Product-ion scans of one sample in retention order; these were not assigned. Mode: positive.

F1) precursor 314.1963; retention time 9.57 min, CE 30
+++ (25-100%): 57.8562	76.3403	107.4085	216.3229	262.4222

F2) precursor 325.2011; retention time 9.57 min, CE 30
+++ (25-100%): 56.2228	97.3757	101.3799	125.7299	139.4194	159.1183	209.9026	307.1703

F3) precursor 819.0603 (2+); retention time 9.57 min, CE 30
+++ (25-100%): 184.0731
++ (5-25%): 645.4882	646.4972
+ (0-5%): 185.0753	524.3151	525.3180	647.4971	770.4849	771.4805	829.5554	1351.9454

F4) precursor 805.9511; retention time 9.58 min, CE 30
+++ (25-100%): 184.0734
+ (0-5%): 86.0963

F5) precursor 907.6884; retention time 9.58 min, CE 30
+++ (25-100%): 162.8693	184.0731	317.3464	642.4601

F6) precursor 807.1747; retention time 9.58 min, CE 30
+++ (25-100%): 184.0733
+ (0-5%): 86.0963	185.0765

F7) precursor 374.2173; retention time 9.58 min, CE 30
+++ (25-100%): 72.7953	78.0137	91.3915	202.8785

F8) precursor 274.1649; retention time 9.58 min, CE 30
+++ (25-100%): 93.9146	162.0966	239.1271

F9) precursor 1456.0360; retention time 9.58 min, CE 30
+++ (25-100%): 184.0731
++ (5-25%): 806.5671
+ (0-5%): 206.7236	271.6924	738.4290

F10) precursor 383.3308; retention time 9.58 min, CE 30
+++ (25-100%): 57.0165	69.0456	360.8631	383.3310

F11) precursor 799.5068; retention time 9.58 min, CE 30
+++ (25-100%): 105.9130	184.0734	355.2018	378.7393

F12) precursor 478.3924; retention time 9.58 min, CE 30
+++ (25-100%): 58.9636	71.9887	102.8911	268.9321

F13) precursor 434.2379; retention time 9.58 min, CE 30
+++ (25-100%): 60.7170	217.0343	233.2506	251.5992

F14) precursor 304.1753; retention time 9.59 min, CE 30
+++ (25-100%): 54.9013	139.1128	268.7075	284.9933

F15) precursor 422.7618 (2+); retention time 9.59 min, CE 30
+++ (25-100%): 141.1882	247.8772	281.1844	294.8166	341.1783	504.3431

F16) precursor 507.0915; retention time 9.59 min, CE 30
+++ (25-100%): 172.8030	241.0163	279.0932	295.1450

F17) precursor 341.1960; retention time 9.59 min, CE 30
+++ (25-100%): 52.3810	53.2044	83.5949	98.7733	109.1138	256.7112

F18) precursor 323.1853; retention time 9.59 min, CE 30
+++ (25-100%): 51.9275	57.4550	59.1785	310.9282

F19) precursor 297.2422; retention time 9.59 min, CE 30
+++ (25-100%): 57.9302	82.3055	111.5904	186.4759

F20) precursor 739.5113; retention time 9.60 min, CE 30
+++ (25-100%): 118.0105	118.0350	146.8475	186.9746	226.1850	298.9165	325.8433	352.7182	372.6603	379.8603	389.1633	404.2642	432.6830	439.7173	517.4653	551.8723	593.6595	726.8668

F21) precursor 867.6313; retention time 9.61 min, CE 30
+++ (25-100%): 139.3562	144.7898	184.0733	185.0783	211.3151
++ (5-25%): 164.8568	254.4982

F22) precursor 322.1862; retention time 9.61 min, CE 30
+++ (25-100%): 61.8469	68.3411	73.0268	102.7236	177.8697	200.9008

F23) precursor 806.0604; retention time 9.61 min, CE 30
+++ (25-100%): 184.0733
+ (0-5%): 86.0962

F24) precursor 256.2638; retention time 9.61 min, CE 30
+++ (25-100%): 70.3781	211.8548	256.2644
++ (5-25%): 65.1839	77.7552

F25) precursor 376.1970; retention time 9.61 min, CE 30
+++ (25-100%): 63.7516	69.9947	96.7318

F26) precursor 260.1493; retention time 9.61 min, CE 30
+++ (25-100%): 111.6701	205.0677	211.3745

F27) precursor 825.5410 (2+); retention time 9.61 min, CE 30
+++ (25-100%): 176.8992	184.0728	185.6955	203.9935	363.3256	504.3435	524.3110	728.1074	1285.1222	1320.2493	1472.1001

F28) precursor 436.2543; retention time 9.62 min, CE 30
+++ (25-100%): 56.8231	99.0441	145.3818	170.5480	238.3165	270.2796

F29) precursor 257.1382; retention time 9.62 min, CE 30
+++ (25-100%): 56.3913	58.3152	58.4459	62.8378	87.1678	93.9004	113.2630	148.7229

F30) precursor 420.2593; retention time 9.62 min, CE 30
+++ (25-100%): 61.0444	85.4954	91.2886	96.9617	174.7364

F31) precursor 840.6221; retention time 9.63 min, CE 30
+++ (25-100%): 184.0733
+ (0-5%): 112.0063	169.9933	258.1032	397.7692	782.5782

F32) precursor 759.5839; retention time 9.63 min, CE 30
+++ (25-100%): 184.0732	185.0765	570.5487
++ (5-25%): 186.0782	254.7316

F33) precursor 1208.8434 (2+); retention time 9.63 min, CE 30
+++ (25-100%): 184.0730
++ (5-25%): 183.7771	350.8010	361.6369	502.3213	504.3482	524.3139	621.4905	645.4827	769.4777	770.4893	804.5686	806.5631	828.5555	1774.8239

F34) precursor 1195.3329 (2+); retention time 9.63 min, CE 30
+++ (25-100%): 184.0735	192.2847	734.0089	1056.1017	2088.6462

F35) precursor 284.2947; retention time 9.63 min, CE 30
+++ (25-100%): 88.4112	90.4463	91.3578	155.4913	284.2948

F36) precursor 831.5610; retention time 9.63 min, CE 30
+++ (25-100%): 184.0729
++ (5-25%): 146.9819	185.0760	239.1428	373.0167	646.4979	647.4934	648.4974	772.4854
+ (0-5%): 125.0000	544.9163

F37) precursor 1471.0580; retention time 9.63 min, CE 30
+++ (25-100%): 184.0732
++ (5-25%): 164.4490	233.0158

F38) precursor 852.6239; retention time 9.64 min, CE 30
+++ (25-100%): 184.0733
++ (5-25%): 122.1938	131.6682	150.5844	428.1759

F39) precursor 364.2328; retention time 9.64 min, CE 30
+++ (25-100%): 51.9756	64.9747	80.9441	86.0297	90.0762	103.9411	110.9668	115.9240	117.1557	118.1042	180.0477	198.1598	210.8130	214.7695	268.7218	288.7499	310.1335	324.1371

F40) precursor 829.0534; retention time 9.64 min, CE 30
+++ (25-100%): 146.9816	645.4851	646.4888
++ (5-25%): 339.2890	623.5024	769.4780	770.4779
+ (0-5%): 184.0732	487.2202	624.5071

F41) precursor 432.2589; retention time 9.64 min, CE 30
+++ (25-100%): 72.6826	81.5580	88.1121	89.9912	107.5398

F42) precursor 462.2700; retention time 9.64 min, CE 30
+++ (25-100%): 82.5226	87.5010	142.2591	161.2638	205.0679

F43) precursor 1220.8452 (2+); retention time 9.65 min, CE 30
+++ (25-100%): 184.0732	524.3138	645.4868	1312.8351
++ (5-25%): 168.0739	202.7772	227.8564	380.8847	1204.9076	1730.4221

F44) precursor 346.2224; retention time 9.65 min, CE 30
+++ (25-100%): 94.8123	137.2302	277.5256

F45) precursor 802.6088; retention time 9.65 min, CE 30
+++ (25-100%): 184.0732
++ (5-25%): 86.0961	146.9819	619.4711	744.5614
+ (0-5%): 139.1033	196.8377	280.9089

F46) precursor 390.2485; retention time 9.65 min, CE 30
+++ (25-100%): 149.0235
++ (5-25%): 51.4835	70.3901	82.2809	120.6891

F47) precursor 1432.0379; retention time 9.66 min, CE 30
+++ (25-100%): 184.0731
++ (5-25%): 345.0194	430.7520	921.5637	990.2271

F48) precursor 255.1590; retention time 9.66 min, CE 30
+++ (25-100%): 123.0813	159.1927	164.0667	188.1974

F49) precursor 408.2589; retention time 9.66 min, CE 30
+++ (25-100%): 77.3114	77.4075	102.7675	141.2808	299.6708	328.1530

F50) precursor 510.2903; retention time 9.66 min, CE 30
+++ (25-100%): 65.1194	80.6624	92.1541	217.2318	286.3971	367.3600

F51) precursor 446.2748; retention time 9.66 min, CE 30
+++ (25-100%): 88.1124	104.8675	249.0270	256.2705

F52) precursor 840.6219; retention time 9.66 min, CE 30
+++ (25-100%): 184.0738	185.0779
++ (5-25%): 112.0046	168.7976	256.9045	301.6985	549.7609	626.6459	723.5739

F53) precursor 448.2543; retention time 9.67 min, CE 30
+++ (25-100%): 88.1120	89.2035	230.4820	361.8453	398.8857

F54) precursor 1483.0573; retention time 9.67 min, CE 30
+++ (25-100%): 184.0730
++ (5-25%): 497.8984

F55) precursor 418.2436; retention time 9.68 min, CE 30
+++ (25-100%): 51.1441	96.5242	104.0552	108.1853	147.1938	223.8781	361.4701

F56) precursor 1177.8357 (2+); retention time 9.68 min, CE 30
+++ (25-100%): 184.0732
++ (5-25%): 236.0604	426.3860	602.7325	746.4812

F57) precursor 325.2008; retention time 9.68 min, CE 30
+++ (25-100%): 70.6687	71.8015	82.3196	121.7129	167.7003	239.8081

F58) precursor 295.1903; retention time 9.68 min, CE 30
+++ (25-100%): 74.9393	81.8112	96.8079	116.0809	124.2203	124.7792

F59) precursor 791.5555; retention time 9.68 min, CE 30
+++ (25-100%): 146.9820	184.0731	623.5076
++ (5-25%): 337.2768	416.4890

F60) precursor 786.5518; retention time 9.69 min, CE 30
+++ (25-100%): 184.0731	185.0765	186.0773
++ (5-25%): 86.0964
+ (0-5%): 124.9995	146.9820	187.0817

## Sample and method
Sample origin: Caenorhabditis elegans
Acquired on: Thermo Orbitrap ID-X Tribrid
Genotype: wild type
Time: day 1 adult
Medium: NGM plates with OP50, 51 mM NaCl
Material: whole worms (day 1 adults)
Method: positive mode lipidomics, C18
Run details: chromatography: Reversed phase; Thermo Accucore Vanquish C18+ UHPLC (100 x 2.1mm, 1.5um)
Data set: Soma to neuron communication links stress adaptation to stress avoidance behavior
